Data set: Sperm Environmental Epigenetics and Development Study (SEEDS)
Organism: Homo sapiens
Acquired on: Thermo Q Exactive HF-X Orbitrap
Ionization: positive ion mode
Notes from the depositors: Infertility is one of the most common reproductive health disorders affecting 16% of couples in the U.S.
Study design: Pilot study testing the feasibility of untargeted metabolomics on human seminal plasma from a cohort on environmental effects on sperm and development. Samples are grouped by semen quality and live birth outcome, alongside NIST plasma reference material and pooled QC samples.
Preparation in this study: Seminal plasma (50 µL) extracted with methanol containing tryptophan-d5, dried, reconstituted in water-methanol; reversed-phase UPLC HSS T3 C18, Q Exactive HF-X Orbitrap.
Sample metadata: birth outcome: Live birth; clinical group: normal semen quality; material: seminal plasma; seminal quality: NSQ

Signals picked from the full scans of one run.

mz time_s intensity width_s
167.1066 572 4.7e6 5
237.1636 572 4.7e6 4
195.1168 572 4.6e6 8
141.0699 572 4.4e6 4
175.1117 572 4.4e6 5
189.1273 572 4.4e6 4
133.1012 572 4.4e6 4
215.1429 572 4.4e6 4
115.0542 572 4.2e6 8
107.0491 572 4.2e6 5
191.1065 572 4.2e6 7
81.0699 572 4.2e6 5
183.1168 572 4.0e6 4
135.0804 572 3.9e6 5
94.0413 572 3.9e6 5
305.2108 572 3.9e6 8
219.1378 572 3.8e6 4
121.1012 572 3.7e6 6
207.1379 572 3.7e6 4
121.0648 572 3.5e6 5
147.1168 572 3.4e6 5
233.1534 572 3.3e6 4
123.0804 572 3.2e6 5
93.0699 572 3.0e6 5
133.0648 572 3.0e6 4
107.0855 572 3.0e6 5
427.1420 572 3.0e6 5
109.0648 572 2.8e6 7
173.1324 572 2.6e6 4
163.1117 572 2.6e6 4
197.1324 572 2.5e6 4
422.1384 572 2.4e6 8
235.1327 572 2.3e6 9
395.1807 572 2.2e6 5
135.1168 572 2.1e6 5
153.0699 572 2.1e6 9
161.1324 572 2.0e6 4
95.0491 572 1.9e6 4
221.1534 572 1.8e6 6
193.1223 572 1.6e6 4
251.1272 572 1.6e6 8
196.1203 572 1.6e6 7
111.0804 572 1.5e6 5
137.0961 572 1.5e6 6
85.0648 572 1.5e6 8
123.0441 572 1.4e6 17
650.5340 572 1.3e6 9
793.5860 572 1.2e6 11
177.1273 572 1.1e6 5
811.9122 573 9.4e6 15
395.2400 573 9.3e6 4
812.1636 573 7.2e6 5
650.1325 573 3.2e6 15
650.3331 573 2.1e6 11
812.6653 573 1.7e6 12
416.2719 573 1.4e6 14
724.1074 573 1.0e6 9
649.9318 575 5.0e6 17
516.2956 575 1.7e6 9
247.1691 575 1.5e6 5
409.1895 576 1.9e7 4
406.1430 576 4.8e6 4
271.2054 576 4.6e6 4
281.1897 576 4.0e6 7
415.2064 576 4.0e6 7
291.1951 576 3.5e6 12
427.1612 576 3.2e6 11
233.1697 577 3.8e6 6
165.0894 577 1.2e6 12
378.2636 579 2.7e7 6
163.9766 579 2.3e7 10
118.9790 579 1.7e7 46
151.0053 579 1.6e7 21
247.1727 579 5.2e6 4
371.1826 579 2.7e6 10
365.1931 579 1.1e6 6
484.3270 580 4.5e6 6
193.0836 580 1.7e6 7
83.0216 580 1.1e6 12
132.9583 582 1.3e7 10
155.1067 582 1.6e6 7
166.9848 583 2.1e7 10
463.3164 583 1.2e7 7
421.2218 583 9.7e6 6
461.2144 583 6.7e6 7
863.8322 583 6.5e6 9
403.2112 583 6.4e6 6
864.0329 583 5.8e6 10
864.2334 583 4.5e6 13
863.6314 583 4.5e6 7
407.1739 583 3.2e6 10
385.2007 583 2.8e6 7
863.4307 583 1.7e6 7
367.1904 583 1.0e6 7
864.4342 585 3.2e6 13
720.0277 585 1.0e6 10
409.1895 586 2.5e7 5
255.1741 586 1.5e7 5
263.2003 586 1.0e7 5
465.3322 586 9.9e6 5
291.1952 586 8.3e6 5
219.1379 586 7.6e6 5
131.0856 586 7.5e6 5
415.2064 586 7.5e6 5
91.0542 586 7.3e6 5
425.1618 586 6.8e6 5
145.1012 586 6.8e6 5
203.1066 586 6.8e6 5
81.0699 586 6.6e6 5
547.3128 586 6.5e6 4
334.1222 586 6.5e6 5
171.1168 586 6.4e6 5
187.1117 586 6.2e6 5
95.0855 586 6.1e6 5
217.1223 586 5.9e6 5
129.0699 586 5.8e6 5
407.1515 586 5.6e6 7
157.1012 586 5.5e6 5
261.1847 586 4.6e6 5
98.3043 586 4.5e6 4
201.1273 586 4.3e6 5
105.0699 586 4.2e6 5
117.0699 586 3.9e6 5
271.2054 586 3.8e6 4
185.0961 586 3.8e6 8
143.0856 586 3.7e6 5
128.0621 586 3.4e6 5
159.1169 586 3.4e6 5
233.1535 586 3.4e6 7
185.1325 586 3.4e6 5
169.1011 586 3.3e6 7
155.0855 586 3.0e6 7
119.0856 586 3.0e6 5
183.1168 586 2.8e6 5
115.0543 586 2.6e6 5
245.1898 586 2.4e6 4
141.0699 586 2.4e6 6
94.0413 586 2.3e6 5
257.1533 586 2.2e6 4
375.2140 586 2.2e6 5
133.1012 586 2.2e6 4
109.0648 586 2.0e6 5
161.0961 586 1.9e6 5
121.1012 586 1.8e6 5
147.1169 586 1.8e6 7
93.0699 586 1.8e6 5
173.0961 586 1.8e6 4
193.1220 586 1.7e6 4
181.1223 586 1.7e6 4
231.1379 586 1.6e6 5
221.1170 586 1.6e6 7
235.1320 586 1.6e6 7
271.1690 586 1.5e6 7
243.1742 586 1.5e6 4
135.1169 586 1.4e6 5
167.1066 586 1.3e6 5
107.0856 586 1.3e6 5
351.2163 587 1.9e7 8
333.2057 587 1.5e7 8
488.2981 587 1.5e7 5
315.1952 587 1.2e7 8
297.1847 587 6.7e6 8
486.2825 587 6.6e6 5
423.1463 587 1.2e6 13
279.1741 587 1.1e6 11
864.8353 587 1.1e6 13
472.2693 590 8.5e6 6
162.9891 590 3.6e6 25
154.9557 590 2.7e6 10
389.1932 592 5.1e6 10
140.0682 592 2.7e6 33
367.2112 592 1.5e6 6
118.1226 593 2.2e7 34
151.0053 593 1.7e7 6
380.2792 593 9.6e6 6
516.2956 593 4.9e6 6
349.1999 593 1.7e6 11
509.3334 595 3.5e6 6
828.9116 595 1.5e6 8
486.2824 596 1.0e7 5
829.1622 596 1.8e6 9
281.1897 597 2.8e7 5
91.0542 597 1.7e7 5
425.1618 597 1.5e7 5
265.2159 597 1.3e7 5
105.0699 597 1.3e7 5
522.2825 597 1.2e7 5
257.1897 597 1.2e7 5
201.1273 597 1.2e7 7
145.1012 597 1.1e7 5
147.1168 597 1.0e7 5
259.1690 597 1.0e7 5
219.1378 597 9.9e6 5
98.3043 597 9.7e6 5
175.1117 597 9.6e6 5
131.0856 597 9.4e6 5
245.1898 597 9.3e6 5
257.1533 597 9.0e6 5
159.1168 597 8.7e6 5
406.1434 597 8.4e6 5
